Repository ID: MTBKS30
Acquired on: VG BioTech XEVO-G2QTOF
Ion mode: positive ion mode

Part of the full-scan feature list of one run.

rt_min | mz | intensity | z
6.95 | 94.045 | 1.4e2 | -
6.95 | 293.217 | 1.2e2 | -
6.96 | 195.993 | 1.4e2 | -
6.96 | 171.151 | 1.3e2 | -
6.96 | 148.060 | 1.2e2 | -
6.96 | 301.283 | 2.8e2 | -
6.96 | 188.955 | 1.3e2 | -
6.97 | 90.505 | 2.9e2 | -
6.97 | 89.507 | 1.1e2 | -
6.97 | 169.977 | 2.5e2 | -
6.97 | 112.516 | 1.3e2 | -
6.97 | 237.187 | 1.2e2 | -
6.98 | 147.929 | 1.4e2 | -
6.98 | 185.154 | 1.4e2 | -
6.98 | 199.172 | 1.1e2 | -
6.98 | 355.106 | 1.4e2 | -
6.98 | 223.988 | 1.2e2 | -
6.99 | 184.985 | 4.3e2 | -
6.99 | 158.151 | 2.6e2 | -
6.99 | 182.962 | 1.3e2 | -
6.99 | 199.167 | 1.2e2 | -
6.99 | 110.021 | 2.7e2 | -
6.99 | 112.520 | 2.3e2 | -
7.00 | 449.114 | 2.2e2 | -
7.00 | 171.148 | 2.1e2 | -
7.00 | 190.957 | 1.9e2 | -
7.00 | 142.124 | 1.6e2 | -
7.00 | 223.061 | 1.2e2 | -
7.01 | 139.987 | 2.8e2 | -
7.01 | 171.991 | 1.2e2 | -
7.01 | 130.966 | 1.8e2 | -
7.01 | 223.171 | 1.2e2 | -
7.01 | 197.152 | 1.2e2 | -
7.02 | 156.993 | 1.8e2 | -
7.02 | 188.956 | 1.8e2 | -
7.02 | 128.951 | 2.0e2 | -
7.02 | 293.212 | 1.3e2 | -
7.02 | 123.118 | 1.2e2 | -
7.03 | 149.931 | 1.3e2 | -
7.03 | 131.532 | 1.2e2 | -
7.03 | 111.522 | 3.3e2 | -
7.03 | 195.997 | 1.6e2 | -
7.03 | 188.959 | 1.2e2 | -
7.04 | 223.062 | 1.8e2 | -
7.04 | 295.228 | 1.1e2 | -
7.04 | 171.996 | 1.5e2 | -
7.04 | 171.153 | 1.3e2 | -
7.04 | 147.120 | 1.1e2 | -
7.05 | 211.169 | 1.4e2 | -
7.05 | 153.127 | 2.0e2 | -
7.05 | 156.991 | 1.4e2 | -
7.05 | 163.035 | 2.4e2 | -
7.05 | 139.984 | 1.3e2 | -
7.05 | 355.099 | 1.2e2 | -
7.06 | 449.105 | 2.3e2 | -
7.06 | 142.126 | 1.7e2 | -
7.06 | 130.049 | 1.5e2 | -
7.07 | 184.988 | 2.7e2 | -
7.07 | 169.976 | 1.6e2 | -
7.07 | 293.206 | 1.1e2 | -
7.07 | 112.520 | 1.6e2 | -
7.07 | 90.502 | 1.4e2 | -
7.07 | 190.961 | 1.3e2 | -
7.07 | 147.932 | 1.1e2 | -
7.08 | 113.015 | 1.9e2 | -
7.08 | 110.019 | 3.1e2 | -
7.08 | 131.537 | 1.2e2 | -
7.08 | 102.037 | 1.2e2 | -
7.08 | 184.982 | 2.7e2 | -
7.08 | 130.965 | 1.8e2 | -
7.08 | 449.109 | 1.7e2 | -
7.08 | 355.111 | 1.4e2 | -
7.09 | 167.144 | 1.6e2 | -
7.09 | 224.167 | 1.2e2 | -
7.09 | 449.115 | 1.2e2 | -
7.09 | 139.988 | 1.8e2 | -
7.09 | 149.931 | 1.2e2 | -
7.10 | 153.131 | 1.8e2 | -
7.10 | 139.983 | 1.5e2 | -
7.10 | 109.522 | 1.2e2 | -
7.10 | 186.955 | 1.2e2 | -
7.10 | 182.983 | 1.2e2 | -
7.13 | 186.961 | 1.3e2 | -
7.13 | 223.986 | 1.5e2 | -
7.13 | 183.136 | 1.4e2 | -
7.13 | 112.516 | 1.1e2 | -
7.13 | 141.959 | 1.1e2 | -
7.14 | 186.984 | 1.6e2 | -
7.14 | 293.210 | 1.1e2 | -
7.15 | 113.018 | 2.9e2 | -
7.16 | 253.213 | 1.9e2 | -
7.16 | 153.125 | 1.2e2 | -
7.16 | 94.045 | 1.7e2 | -
7.17 | 199.169 | 2.3e2 | -
7.17 | 154.991 | 1.5e2 | -
7.17 | 295.226 | 1.9e2 | -
7.17 | 156.990 | 1.6e2 | -
7.17 | 367.194 | 1.2e2 | -
7.18 | 188.959 | 1.6e2 | -
7.18 | 186.983 | 1.4e2 | -
7.18 | 153.011 | 1.3e2 | -
7.19 | 251.139 | 1.3e2 | -
7.19 | 102.033 | 1.5e2 | -
7.19 | 190.955 | 1.4e2 | -
7.19 | 211.167 | 1.4e2 | -
7.19 | 128.951 | 1.1e2 | -
7.20 | 90.507 | 3.6e2 | -
7.20 | 182.984 | 1.3e2 | -
7.20 | 449.092 | 1.2e2 | -
7.21 | 130.050 | 2.1e2 | -
7.21 | 186.959 | 1.5e2 | -
7.21 | 185.154 | 1.6e2 | -
7.21 | 149.932 | 1.5e2 | -
7.21 | 171.151 | 1.4e2 | -
7.21 | 91.506 | 1.3e2 | -
7.21 | 153.123 | 1.2e2 | -
7.22 | 163.039 | 2.8e2 | -
7.22 | 111.521 | 3.2e2 | -
7.22 | 185.151 | 1.9e2 | -
7.23 | 112.515 | 1.2e2 | -
7.23 | 167.141 | 1.8e2 | -
7.23 | 241.183 | 1.3e2 | -
7.24 | 199.173 | 1.3e2 | -
7.25 | 449.114 | 1.7e2 | -
7.25 | 158.000 | 1.4e2 | -
7.26 | 295.228 | 1.5e2 | -
7.26 | 184.987 | 4.3e2 | -
7.26 | 199.166 | 2.5e2 | -
7.26 | 182.961 | 1.4e2 | -
7.27 | 449.105 | 2.9e2 | -
7.27 | 130.007 | 1.3e2 | -
7.28 | 142.120 | 2.2e2 | -
7.28 | 153.128 | 1.8e2 | -
7.28 | 112.519 | 1.7e2 | -
7.30 | 188.959 | 2.0e2 | -
7.30 | 91.502 | 1.9e2 | -
7.31 | 139.984 | 2.6e2 | -
7.31 | 102.035 | 1.5e2 | -
7.31 | 186.977 | 2.2e2 | -
7.31 | 156.989 | 1.7e2 | -
7.31 | 151.037 | 1.7e2 | -
7.31 | 251.198 | 1.5e2 | -
7.31 | 190.951 | 1.3e2 | -
7.31 | 253.218 | 1.2e2 | -
7.32 | 169.978 | 1.8e2 | -
7.32 | 228.265 | 1.8e2 | -
7.32 | 91.506 | 1.4e2 | -
7.32 | 186.958 | 1.3e2 | -
7.33 | 204.136 | 2.0e2 | -
7.33 | 223.985 | 1.6e2 | -
7.33 | 186.955 | 1.2e2 | -
7.33 | 128.951 | 2.2e2 | -
7.33 | 99.513 | 1.1e2 | -
7.33 | 111.522 | 2.5e2 | -
7.33 | 223.992 | 1.6e2 | -
7.34 | 195.993 | 1.6e2 | -
7.34 | 147.931 | 1.6e2 | -
7.34 | 94.045 | 2.0e2 | -
7.34 | 149.929 | 1.4e2 | -
7.34 | 230.255 | 1.3e2 | -
7.34 | 130.051 | 1.2e2 | -
7.35 | 211.174 | 1.1e2 | -
7.35 | 171.155 | 1.1e2 | -
7.35 | 113.016 | 2.0e2 | -
7.35 | 163.033 | 1.7e2 | -
7.35 | 230.249 | 1.6e2 | -
7.36 | 142.124 | 2.4e2 | -
7.36 | 269.208 | 1.3e2 | -
7.37 | 130.967 | 2.5e2 | -
7.37 | 199.174 | 1.5e2 | -
7.37 | 113.019 | 2.4e2 | -
7.37 | 90.506 | 4.2e2 | -
7.37 | 163.038 | 3.3e2 | -
7.37 | 253.216 | 2.7e2 | -
7.37 | 130.005 | 1.7e2 | -
7.37 | 186.981 | 1.6e2 | -
7.37 | 230.244 | 1.4e2 | -
7.38 | 156.993 | 1.8e2 | -
7.38 | 634.324 | 1.7e2 | -
7.38 | 153.127 | 1.8e2 | -
7.38 | 185.150 | 1.5e2 | -
7.38 | 158.002 | 1.4e2 | -
7.39 | 634.303 | 2.5e2 | -
7.39 | 178.993 | 1.1e2 | -
7.39 | 112.520 | 2.0e2 | -
7.39 | 195.995 | 1.6e2 | -
7.40 | 355.104 | 1.3e2 | -
7.40 | 449.110 | 1.5e2 | -
7.40 | 355.098 | 1.5e2 | -
7.40 | 188.962 | 1.1e2 | -
7.40 | 156.988 | 1.5e2 | -
7.41 | 149.931 | 1.5e2 | -
7.41 | 141.986 | 1.3e2 | -
7.41 | 223.988 | 1.2e2 | -
7.42 | 130.050 | 2.0e2 | -
7.42 | 163.041 | 1.7e2 | -
7.42 | 269.213 | 1.7e2 | -
7.43 | 178.056 | 2.7e2 | -
7.43 | 171.148 | 1.5e2 | -
7.43 | 182.959 | 1.5e2 | -
